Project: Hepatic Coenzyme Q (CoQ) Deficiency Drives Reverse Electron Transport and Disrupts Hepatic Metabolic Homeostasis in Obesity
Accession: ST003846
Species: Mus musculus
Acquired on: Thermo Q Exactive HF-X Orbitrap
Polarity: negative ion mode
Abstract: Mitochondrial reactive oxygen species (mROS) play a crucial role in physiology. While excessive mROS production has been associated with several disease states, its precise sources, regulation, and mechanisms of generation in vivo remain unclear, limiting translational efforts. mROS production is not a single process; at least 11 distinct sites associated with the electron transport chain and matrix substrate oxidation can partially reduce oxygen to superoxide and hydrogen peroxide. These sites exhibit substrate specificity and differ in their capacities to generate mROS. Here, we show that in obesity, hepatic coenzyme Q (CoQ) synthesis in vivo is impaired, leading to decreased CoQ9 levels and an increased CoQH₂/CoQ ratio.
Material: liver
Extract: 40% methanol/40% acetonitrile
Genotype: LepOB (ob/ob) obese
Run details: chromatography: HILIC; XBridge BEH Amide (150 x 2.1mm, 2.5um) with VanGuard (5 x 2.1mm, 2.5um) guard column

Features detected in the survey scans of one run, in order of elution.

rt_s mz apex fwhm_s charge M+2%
596 770.029 2.0e4 9 - -
596 368.989 1.9e4 9 - -
596 409.500 1.8e4 20 - -
596 182.921 1.7e4 13 - -
596 669.562 1.7e4 8 - -
596 247.007 1.5e4 28 - -
596 714.014 1.4e4 7 - -
596 406.491 1.4e4 8 - -
596 227.879 1.4e4 15 - -
596 670.560 1.3e4 5 - -
596 681.552 1.3e4 9 - -
596 425.469 1.2e4 15 - -
597 272.854 2.3e4 25 - -
597 135.929 2.2e4 36 - -
597 396.500 1.8e4 17 - -
597 677.092 1.6e4 27 - -
597 346.517 1.2e4 13 - -
599 207.830 5.6e4 31 - -
599 181.917 4.5e4 9 - -
599 157.872 2.0e4 17 - -
599 209.828 1.7e4 30 - -
599 229.877 1.7e4 20 - -
599 202.860 1.5e4 34 - -
599 205.851 1.5e4 9 - -
599 357.508 1.4e4 12 - -
599 137.927 1.3e4 16 - -
599 121.013 1.2e4 42 - -
600 179.919 1.0e5 46 - -
600 212.800 8.8e4 32 - -
600 334.026 8.7e4 22 2 -
600 138.965 8.4e4 28 - -
600 118.897 6.9e4 31 - -
600 155.874 6.0e4 154 - -
600 273.886 4.0e4 33 - -
600 180.935 3.5e4 51 - -
600 254.811 2.6e4 25 - -
600 335.025 2.2e4 17 - -
600 135.093 1.8e4 72 - -
600 96.936 1.5e4 55 - -
600 258.806 1.4e4 27 - -
601 121.030 1.5e5 16 - -
601 116.918 9.1e4 31 - -
601 669.059 7.6e4 23 1 -
601 251.838 4.9e4 35 - -
601 180.924 4.9e4 30 - -
601 178.816 4.4e4 56 - -
601 201.855 4.4e4 31 - -
601 346.065 2.7e4 11 - -
601 324.083 2.0e4 11 - -
601 202.946 1.9e4 27 - -
601 428.068 1.7e4 16 - -
601 422.051 1.5e4 7 - -
601 179.940 1.4e4 35 - -
601 218.793 1.4e4 33 - -
603 159.887 1.3e5 27 - -
603 122.985 4.8e4 8 - -
603 161.885 3.8e4 34 - -
603 182.059 3.4e4 12 - -
603 689.047 2.4e4 24 1 50
603 157.873 2.0e4 37 - -
604 225.796 1.1e5 56 - -
604 604.070 5.0e4 7 - -
604 244.059 3.3e4 12 - -
604 280.036 1.6e4 12 - -
604 163.882 1.6e4 30 - -
604 134.838 1.4e4 23 - -
604 270.850 1.4e4 60 - -
605 341.026 1.3e5 8 - -
605 200.955 4.6e4 17 - -
605 337.000 3.8e4 5 - -
605 199.001 3.6e4 7 - -
605 281.004 3.2e4 8 - -
605 160.962 2.8e4 9 - -
605 236.948 2.3e4 13 - -
605 378.981 2.0e4 8 - -
605 244.084 1.9e4 9 - -
605 134.837 1.8e4 37 - -
605 363.008 1.8e4 8 - -
605 357.000 1.8e4 7 - -
605 324.969 1.6e4 8 - -
605 216.916 1.6e4 19 - -
605 132.840 1.5e4 34 - -
605 445.011 1.4e4 11 - -
605 438.994 1.2e4 9 - -
606 333.530 3.0e4 9 - -
606 242.965 2.5e4 14 - -
606 218.922 1.9e4 45 - -
606 122.022 1.6e4 31 - -
606 200.950 1.3e4 12 - -
608 161.884 2.0e4 28 - -
608 171.066 1.5e4 26 - -
608 80.012 1.4e4 42 - -
609 238.757 4.2e4 28 - -
609 294.765 1.9e4 52 - -
609 187.953 1.6e4 24 - -
609 276.714 1.5e4 28 - -
609 140.925 1.4e4 21 - -
611 95.980 1.2e5 15 - -
611 214.798 8.3e4 31 - -
611 192.879 6.4e4 37 - -
611 216.796 5.1e4 30 - -
611 293.176 3.7e4 56 - -
611 156.944 3.6e4 27 - -
611 227.794 3.3e4 40 - -
611 198.991 3.0e4 35 - -
611 141.047 2.3e4 52 - -
611 141.109 1.8e4 5 - -
611 173.082 1.6e4 24 - -
611 265.075 1.6e4 41 - -
611 332.660 1.5e4 31 - -
611 268.851 1.5e4 60 - -
611 264.161 1.4e4 18 - -
611 364.961 1.4e4 51 - -
611 174.913 1.2e4 29 - -
612 82.030 1.0e5 134 - -
612 197.994 4.3e4 57 - -
612 216.924 3.9e4 47 - -
612 203.853 3.2e4 56 - -
612 221.031 3.0e4 29 - -
612 194.877 2.6e4 23 - -
612 256.809 2.5e4 25 - -
612 248.847 2.3e4 36 - -
612 178.984 2.2e4 44 - -
612 334.778 1.8e4 38 - -
612 228.205 1.7e4 62 - -
612 180.813 1.5e4 41 - -
612 224.804 1.5e4 35 - -
612 94.956 1.4e4 34 - -
612 172.999 1.4e4 34 - -
612 94.998 1.3e4 58 - -
612 196.874 1.2e4 27 - -
613 100.986 1.1e5 79 - -
613 176.817 3.9e4 44 - -
615 371.538 3.2e4 7 - -
616 182.933 1.5e4 24 - -
618 278.001 2.4e4 31 - -
618 140.986 2.2e4 22 - -
618 100.010 1.5e4 57 - -
618 311.029 1.5e4 8 - -
618 330.663 1.4e4 30 - -
618 458.910 1.4e4 56 - -
618 197.093 1.2e4 69 - -
619 100.986 1.3e5 14 - -
619 176.984 1.1e5 196 - -
619 179.038 8.4e4 83 - -
619 149.109 4.3e4 195 - -
619 256.961 4.2e4 93 - -
619 156.943 2.9e4 26 - -
619 182.989 2.6e4 148 - -
619 219.176 2.0e4 60 - -
619 156.999 1.8e4 22 - -
619 338.774 1.8e4 51 - -
619 240.947 1.8e4 43 - -
619 112.986 1.7e4 37 - -
619 292.767 1.6e4 36 - -
619 304.940 1.6e4 51 - -
619 200.120 1.4e4 45 - -
619 132.841 1.4e4 22 - -
619 94.998 1.3e4 31 - -
619 197.998 1.3e4 33 - -
619 132.896 1.3e4 19 - -
619 172.917 1.2e4 17 - -
620 424.977 2.3e4 10 - -
620 120.017 2.2e4 200 - -
621 352.946 4.7e4 142 - -
621 206.950 2.6e4 21 - -
621 267.091 1.4e4 15 - -
623 579.027 2.5e4 7 - -
623 417.322 1.3e4 62 - -
624 231.135 1.4e4 6 - -
629 179.038 6.8e4 23 - -
629 336.776 2.8e4 52 - -
631 191.020 1.0e5 32 1 -
631 156.944 2.8e4 26 - -
631 181.917 2.5e4 10 - -
633 100.986 1.4e5 13 - -
633 349.054 5.0e4 8 - -
635 653.156 5.3e4 7 - -
635 368.977 3.1e4 142 - -
635 410.988 1.8e4 81 - -
637 326.074 6.2e4 7 2 -
638 387.118 4.0e4 11 - -
641 78.959 1.2e5 30 - -
641 134.973 3.4e4 136 - -
644 246.981 1.4e5 241 - -
644 95.980 1.1e5 28 - -
644 228.932 8.9e4 143 - -
644 142.996 7.8e4 312 - -
644 328.984 4.4e4 203 - -
644 263.013 2.8e4 208 - -
644 334.896 2.2e4 77 - -
644 204.913 2.2e4 142 - -
647 140.987 2.3e4 20 - -
648 100.986 1.5e5 26 - -
651 356.104 1.3e4 24 - -
655 141.048 2.2e4 25 - -
656 180.957 1.2e5 6 - -
656 178.841 1.4e4 75 - -
656 94.998 1.2e4 33 - -
662 665.215 2.3e4 15 - -
667 162.960 1.3e5 143 - -
667 392.938 2.5e4 138 - -
667 141.047 2.2e4 27 - -
667 196.902 1.7e4 39 - -
670 180.957 1.2e5 14 - -
674 100.986 1.4e5 11 - -
674 270.943 1.2e5 143 - -
674 286.974 7.6e4 206 - -
674 310.935 6.4e4 139 - -
674 144.976 5.9e4 145 - -
674 294.904 3.7e4 133 - -
674 376.907 3.3e4 128 - -
674 178.843 2.2e4 71 - -
674 410.882 1.6e4 63 - -
674 101.981 1.5e4 69 - -
674 273.883 1.4e4 35 - -
674 416.899 1.2e4 75 - -
676 180.840 1.3e4 65 - -
677 742.069 3.3e4 12 1 -
678 434.949 1.8e4 139 - -
680 114.902 1.3e5 77 - -
680 188.940 1.1e5 143 - -
680 158.910 1.1e5 20 - -
680 181.917 2.0e4 11 - -
681 176.844 2.4e4 113 - -
681 198.991 2.3e4 113 - -
681 328.879 1.8e4 131 - -
681 201.020 1.3e4 135 - -
690 141.048 1.7e4 24 - -
690 253.959 1.5e4 89 - -
692 95.980 1.3e5 65 - -
692 82.030 9.8e4 127 - -
692 78.959 9.0e4 14 - -
692 505.989 8.2e4 25 - -
692 181.917 1.8e4 26 - -
692 527.970 1.5e4 11 - -
693 158.910 9.9e4 18 - -
693 161.885 1.3e4 31 - -
695 164.978 1.4e4 44 - -
698 146.966 7.7e4 38 - -
699 156.944 2.7e4 57 - -
701 158.910 1.0e5 12 - -
705 78.959 6.7e4 9 - -
713 103.957 1.2e5 132 - -
713 158.910 7.3e4 7 - -
713 78.959 6.8e4 14 - -
714 157.873 1.6e4 93 - -
715 236.879 3.1e4 141 - -
715 238.878 2.6e4 141 - -
715 214.833 2.3e4 97 - -
715 220.945 2.1e4 151 - -
715 212.835 2.1e4 133 - -
715 361.986 1.8e4 17 - -
717 270.003 5.1e4 102 - -
717 146.909 2.4e4 123 - -
717 114.936 1.7e4 110 - -
718 370.890 2.9e4 152 - -
718 262.908 1.6e4 89 - -
720 94.997 1.2e4 39 - -
723 271.999 2.1e4 98 - -
723 286.917 1.4e4 142 - -
730 157.873 1.5e4 26 - -
732 78.959 5.8e4 19 - -
732 452.893 2.1e4 69 - -
737 96.970 1.4e5 17 - -
737 103.957 1.0e5 195 - -
737 116.973 1.4e4 155 - -
743 251.961 2.2e4 109 - -
744 535.084 1.5e4 25 2 -
747 158.911 1.0e5 42 - -
749 422.915 1.5e4 50 - -
751 140.987 1.8e4 20 - -
753 192.956 1.4e4 90 - -
755 305.023 2.0e4 192 - -
756 131.083 1.4e5 12 - -
756 338.999 7.3e4 91 1 -
756 146.966 6.2e4 15 - -
756 381.009 6.2e4 32 1 -
756 235.954 4.9e4 90 - -
756 404.971 3.7e4 128 - -
756 213.086 3.1e4 15 - -
756 421.002 2.8e4 49 - -
756 374.993 2.3e4 30 - -
756 444.963 2.2e4 203 - -
756 75.009 2.2e4 52 - -
756 486.974 2.0e4 48 - -
756 218.999 1.9e4 41 - -
756 332.982 1.9e4 33 - -
756 468.924 1.7e4 87 - -
756 236.971 1.4e4 46 - -
756 216.945 1.3e4 24 - -
756 504.918 1.3e4 41 - -
756 510.935 1.3e4 66 - -
761 345.016 2.0e4 90 - -
762 141.048 1.9e4 54 - -
764 143.992 1.5e4 45 - -
767 438.946 1.4e4 38 - -
767 463.013 1.4e4 35 - -
767 414.985 1.4e4 35 - -
767 398.954 1.4e4 41 - -
770 158.910 1.3e5 15 - -
770 180.957 1.2e5 241 1 -
770 117.020 5.9e4 42 - -
770 173.105 2.3e4 18 - -
771 240.908 6.1e4 7 - -
771 294.942 5.7e4 9 - -
771 237.916 4.0e4 9 - -
771 156.943 3.8e4 7 - -
771 239.911 3.3e4 7 - -
771 100.968 3.0e4 11 - -
771 260.953 2.9e4 9 - -
771 316.889 2.9e4 7 - -
771 158.939 1.8e4 7 - -
771 298.933 1.7e4 7 - -
773 180.941 6.0e4 7 - -
773 296.937 5.0e4 9 - -
773 312.898 3.9e4 11 - -
773 177.949 3.8e4 9 - -
773 314.894 3.3e4 9 - -
773 179.945 2.5e4 7 - -
773 200.986 2.4e4 9 - -
773 175.953 2.3e4 15 - -
773 235.920 2.0e4 9 - -
773 318.885 2.0e4 6 - -
773 294.888 1.7e4 11 - -
773 103.004 1.6e4 11 - -
773 315.927 1.4e4 12 - -
773 317.922 1.3e4 7 - -
774 240.871 8.1e4 6 - -
774 237.871 5.5e4 7 - -
774 238.870 5.3e4 7 - -
774 234.872 4.8e4 7 - -
774 639.100 4.5e4 9 2 -
774 242.873 3.1e4 6 - -
774 239.872 2.9e4 6 - -
774 162.894 2.3e4 8 - -
774 156.895 1.6e4 6 - -
774 160.893 1.5e4 9 - -
774 159.894 1.5e4 7 - -
776 88.988 1.2e4 11 - -
777 200.945 2.0e4 7 - -
777 118.942 1.9e4 9 - -
777 100.926 1.3e4 11 - -
779 99.926 1.4e5 11 - -
779 114.934 9.6e4 9 - -
779 273.883 8.9e4 9 - -
779 196.902 7.5e4 9 - -
779 350.861 6.1e4 9 1 40
779 118.927 5.1e4 9 - -
779 274.879 3.7e4 9 - -
779 273.891 3.7e4 13 1 -
779 314.931 3.4e4 10 - -
779 196.905 3.3e4 9 - -
779 144.916 2.6e4 11 - -
779 255.881 2.6e4 11 - -
779 270.889 2.3e4 9 - -
779 176.895 2.2e4 9 - -
779 237.953 2.0e4 8 - -
779 134.895 1.8e4 9 - -
779 141.921 1.5e4 9 - -
779 177.903 1.5e4 11 - -
780 78.959 1.3e5 23 - -
780 174.947 2.4e4 19 - -
780 178.903 2.1e4 105 - -
780 535.084 1.5e4 13 2 -
782 282.958 2.7e4 19 - -
782 276.941 1.6e4 21 - -
783 191.020 5.0e4 43 - -
783 260.976 2.4e4 21 - -
783 426.022 2.3e4 16 - -
783 278.001 1.9e4 60 - -
783 173.000 1.4e4 40 - -
785 334.939 1.4e4 82 - -
790 136.863 1.3e5 10 - -
792 158.911 9.1e4 13 - -
792 179.038 7.8e4 188 - -
794 230.151 1.3e4 9 - -
795 304.188 2.0e4 12 - -
796 94.964 1.2e4 28 - -
798 136.863 1.3e5 7 - -
803 178.985 2.0e4 23 - -
805 313.931 4.3e4 59 - -
807 158.910 9.8e4 19 - -
807 96.977 9.8e4 70 - -
807 82.030 9.2e4 71 - -
807 156.945 4.7e4 23 - -
807 178.984 2.1e4 23 - -
807 172.916 1.7e4 70 - -
807 94.964 1.5e4 22 - -
807 251.961 1.4e4 47 - -
807 121.014 1.4e4 143 - -
808 254.961 3.3e4 136 - -
810 233.924 7.5e4 147 - -
810 256.961 4.2e4 142 - -
811 227.102 1.1e5 20 1 -
811 185.091 3.5e4 20 - -
811 319.064 1.2e4 17 - -
811 175.955 1.2e4 51 - -
813 136.863 1.4e5 14 - -
814 229.081 1.6e4 19 - -
